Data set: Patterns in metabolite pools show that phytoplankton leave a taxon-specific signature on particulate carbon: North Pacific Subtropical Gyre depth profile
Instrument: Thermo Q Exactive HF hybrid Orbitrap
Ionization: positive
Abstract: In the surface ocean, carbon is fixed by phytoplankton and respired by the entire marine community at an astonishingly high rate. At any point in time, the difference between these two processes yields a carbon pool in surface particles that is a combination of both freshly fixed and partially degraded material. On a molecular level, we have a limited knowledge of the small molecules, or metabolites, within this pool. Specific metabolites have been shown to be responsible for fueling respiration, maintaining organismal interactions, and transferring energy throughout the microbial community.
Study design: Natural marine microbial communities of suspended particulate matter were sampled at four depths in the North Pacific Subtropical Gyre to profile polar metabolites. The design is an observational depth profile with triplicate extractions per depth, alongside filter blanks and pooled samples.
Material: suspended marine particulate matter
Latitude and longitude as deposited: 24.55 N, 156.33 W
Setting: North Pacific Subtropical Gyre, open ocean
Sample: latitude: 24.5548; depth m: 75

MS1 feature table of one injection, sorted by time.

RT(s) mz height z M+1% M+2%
1 121.101 1.2e5 - - -
1 105.070 1.1e5 - - -
1 125.023 8.0e4 - - -
1 155.143 4.7e4 - - -
1 299.079 1.9e5 - - -
1 213.283 1.7e5 - - -
1 118.069 1.6e5 - - -
1 214.900 1.6e5 - - -
1 121.032 7.2e4 - - -
1 165.091 5.5e4 - - -
1 141.127 5.2e4 - - -
1 241.216 5.0e4 - - -
1 125.084 4.8e4 - - -
1 161.132 4.1e4 - - -
2 160.023 5.7e5 1 8 -
2 135.080 1.7e5 - - -
2 227.237 5.5e4 - - -
2 133.101 4.4e4 - - -
2 103.076 2.2e5 - - -
2 142.996 1.6e5 - - -
2 133.068 1.4e5 - - -
2 163.112 1.3e5 - - -
2 179.107 5.3e4 - - -
2 144.102 4.0e4 - - -
2 97.102 1.1e5 - - -
2 147.065 4.7e4 - - -
3 216.096 6.9e5 1 6 7
3 119.086 2.8e5 - - -
3 121.029 7.1e4 - - -
3 148.039 6.3e4 - - -
3 183.174 5.3e4 - - -
3 221.043 3.9e4 - - -
3 91.055 6.8e5 - - -
3 135.117 1.2e5 - - -
3 201.123 4.4e4 - - -
3 214.045 4.1e4 - - -
3 298.082 3.1e5 1 13 13
3 163.097 2.9e5 - - -
3 170.096 2.6e5 - - -
3 121.065 2.2e5 - - -
3 159.138 1.9e5 1 7 -
3 117.091 1.7e5 - - -
3 393.291 1.6e5 - - -
3 116.053 1.3e5 - - -
3 137.133 1.2e5 - - -
3 298.086 1.1e5 - - -
3 143.143 8.2e4 - - -
3 227.039 6.9e4 - - -
3 255.268 6.6e4 - - -
3 153.091 5.5e4 - - -
3 157.159 5.0e4 - - -
3 186.022 1.0e5 - - -
3 214.153 4.6e4 - - -
4 155.118 6.8e4 - - -
4 164.118 6.2e5 1 9 -
4 150.103 6.2e5 1 8 -
4 137.082 5.9e5 - - -
4 202.109 3.1e5 - - -
4 167.093 2.9e5 - - -
4 109.040 2.3e5 - - -
4 139.074 2.2e5 - - -
4 154.061 2.1e5 - - -
4 140.058 2.0e5 - - -
4 96.056 1.7e5 - - -
4 135.081 1.5e5 - - -
4 137.095 1.4e5 - - -
4 194.129 1.4e5 - - -
4 283.263 1.3e5 - - -
4 180.090 1.3e5 - - -
4 253.100 1.2e5 - - -
4 178.134 1.1e5 - - -
4 211.132 1.1e5 - - -
4 165.126 1.0e5 - - -
4 197.116 9.2e4 - - -
4 93.045 8.6e4 - - -
4 226.089 7.1e4 - - -
4 149.096 6.4e4 - - -
4 222.160 6.1e4 - - -
4 121.064 6.0e4 - - -
4 94.041 5.1e4 - - -
4 180.113 7.4e4 - - -
5 139.988 6.4e5 - - -
5 156.991 5.8e5 - - -
5 149.082 3.6e5 - - -
5 184.043 1.8e5 - - -
5 217.120 9.2e4 - - -
5 136.051 5.5e4 - - -
6 127.087 6.3e5 - - -
6 138.066 5.7e5 1 6 -
6 115.051 5.6e5 - - -
6 171.993 4.9e5 - - -
6 226.053 4.2e5 - - -
6 110.072 4.0e5 - - -
6 111.056 3.5e5 - - -
6 138.103 3.3e5 - - -
6 144.113 3.3e5 - - -
6 151.098 3.0e5 - - -
6 165.983 2.7e5 - - -
6 101.035 2.6e5 - - -
6 136.087 2.6e5 - - -
